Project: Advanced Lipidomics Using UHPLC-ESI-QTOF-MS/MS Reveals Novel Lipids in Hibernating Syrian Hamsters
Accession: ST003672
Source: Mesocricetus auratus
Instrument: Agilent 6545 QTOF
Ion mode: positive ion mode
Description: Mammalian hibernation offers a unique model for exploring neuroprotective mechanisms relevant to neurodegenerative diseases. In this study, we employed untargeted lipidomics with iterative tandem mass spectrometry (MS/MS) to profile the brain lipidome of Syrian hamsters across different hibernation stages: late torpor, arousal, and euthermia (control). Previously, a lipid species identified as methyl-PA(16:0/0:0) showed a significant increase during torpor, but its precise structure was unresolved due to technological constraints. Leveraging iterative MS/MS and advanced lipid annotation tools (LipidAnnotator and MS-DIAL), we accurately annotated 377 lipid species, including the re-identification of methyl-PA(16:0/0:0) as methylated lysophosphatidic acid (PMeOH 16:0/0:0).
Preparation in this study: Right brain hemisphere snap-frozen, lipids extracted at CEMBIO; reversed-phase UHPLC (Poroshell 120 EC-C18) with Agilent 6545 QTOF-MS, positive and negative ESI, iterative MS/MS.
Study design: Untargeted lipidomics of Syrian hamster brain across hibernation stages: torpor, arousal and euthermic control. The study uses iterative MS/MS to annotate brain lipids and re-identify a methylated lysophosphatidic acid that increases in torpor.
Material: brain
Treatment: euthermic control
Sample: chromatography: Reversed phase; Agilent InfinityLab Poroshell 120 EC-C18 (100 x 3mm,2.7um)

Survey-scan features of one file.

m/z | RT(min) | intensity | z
742.583 | 7.34 | 3.0e3 | 1
782.569 | 7.34 | 2.6e3 | -
724.570 | 7.34 | 1.9e3 | -
653.549 | 7.34 | 1.1e3 | 1
822.571 | 7.34 | 8.2e2 | -
771.568 | 7.34 | 8.1e2 | -
659.521 | 7.34 | 7.0e2 | -
860.580 | 7.34 | 6.8e2 | -
913.575 | 7.34 | 6.2e2 | -
169.966 | 7.34 | 6.0e2 | -
800.636 | 7.36 | 2.2e3 | 1
1672.078 | 7.36 | 1.4e3 | 1
459.326 | 7.36 | 8.4e2 | -
325.228 | 7.36 | 7.6e2 | -
427.388 | 7.36 | 6.9e2 | -
532.438 | 7.36 | 5.8e2 | -
273.184 | 7.36 | 5.6e2 | -
226.182 | 7.36 | 5.3e2 | -
590.598 | 7.38 | 1.0e3 | 1
714.571 | 7.38 | 8.7e2 | -
965.483 | 7.38 | 8.4e2 | -
699.550 | 7.38 | 8.2e2 | -
770.570 | 7.38 | 7.4e2 | -
752.521 | 7.38 | 6.9e2 | -
987.470 | 7.38 | 6.9e2 | -
1172.438 | 7.38 | 6.7e2 | -
409.371 | 7.38 | 5.3e2 | -
984.492 | 7.39 | 3.8e3 | 1
892.619 | 7.39 | 2.0e3 | 1
1090.437 | 7.39 | 1.5e3 | 1
175.119 | 7.39 | 1.0e3 | -
1000.475 | 7.39 | 1.0e3 | 1
944.480 | 7.39 | 8.7e2 | -
666.603 | 7.39 | 7.9e2 | -
820.583 | 7.39 | 7.6e2 | -
624.501 | 7.39 | 7.3e2 | -
411.321 | 7.39 | 6.5e2 | -
735.584 | 7.39 | 6.0e2 | -
1024.481 | 7.39 | 5.6e2 | -
344.299 | 7.39 | 5.4e2 | -
518.493 | 7.41 | 3.2e3 | 1
444.308 | 7.41 | 3.0e3 | -
700.571 | 7.41 | 2.5e3 | 1
458.324 | 7.41 | 2.2e3 | -
940.653 | 7.41 | 2.2e3 | 1
988.499 | 7.41 | 8.0e2 | 1
129.109 | 7.41 | 7.3e2 | -
449.395 | 7.41 | 5.5e2 | -
132.102 | 7.41 | 5.5e2 | -
722.554 | 7.43 | 4.9e3 | 1
682.556 | 7.43 | 1.6e3 | 1
665.444 | 7.43 | 6.3e2 | -
1305.768 | 7.43 | 6.3e2 | -
960.448 | 7.43 | 6.2e2 | -
210.197 | 7.43 | 6.1e2 | -
959.495 | 7.43 | 5.6e2 | 2
345.231 | 7.43 | 5.3e2 | -
192.138 | 7.43 | 5.3e2 | -
558.485 | 7.44 | 4.0e3 | 1
865.521 | 7.44 | 1.7e3 | 1
1612.129 | 7.44 | 1.3e3 | 1
861.537 | 7.44 | 1.2e3 | -
753.552 | 7.44 | 9.0e2 | -
397.305 | 7.44 | 8.6e2 | -
896.480 | 7.44 | 7.8e2 | -
600.325 | 7.44 | 6.0e2 | -
586.476 | 7.44 | 5.6e2 | -
1039.313 | 7.44 | 5.5e2 | 1
998.287 | 7.44 | 5.5e2 | -
844.524 | 7.46 | 3.3e3 | 1
936.548 | 7.46 | 1.7e3 | 1
585.482 | 7.46 | 1.7e3 | -
886.513 | 7.46 | 1.3e3 | 1
1016.497 | 7.46 | 1.1e3 | 1
829.052 | 7.46 | 1.0e3 | -
821.583 | 7.46 | 6.0e2 | -
935.551 | 7.46 | 5.6e2 | -
170.998 | 7.46 | 5.5e2 | -
913.528 | 7.48 | 1.6e3 | 1
868.544 | 7.48 | 1.1e3 | 1
910.477 | 7.48 | 7.3e2 | 1
178.131 | 7.48 | 7.1e2 | -
775.547 | 7.48 | 6.3e2 | -
574.462 | 7.48 | 6.0e2 | -
455.347 | 7.48 | 5.6e2 | -
603.534 | 7.49 | 4.2e3 | 1
772.526 | 7.49 | 1.9e3 | 1
797.529 | 7.49 | 1.4e3 | 1
400.341 | 7.49 | 6.3e2 | -
794.513 | 7.49 | 6.3e2 | -
202.180 | 7.49 | 5.6e2 | -
1596.893 | 7.49 | 5.5e2 | 1
586.483 | 7.51 | 8.7e2 | -
819.512 | 7.51 | 6.9e2 | -
457.288 | 7.51 | 5.7e2 | -
463.316 | 7.53 | 8.2e2 | -
1539.117 | 7.53 | 5.3e2 | -
850.606 | 7.54 | 2.2e3 | 1
816.575 | 7.54 | 1.7e3 | 1
104.107 | 7.54 | 1.6e3 | -
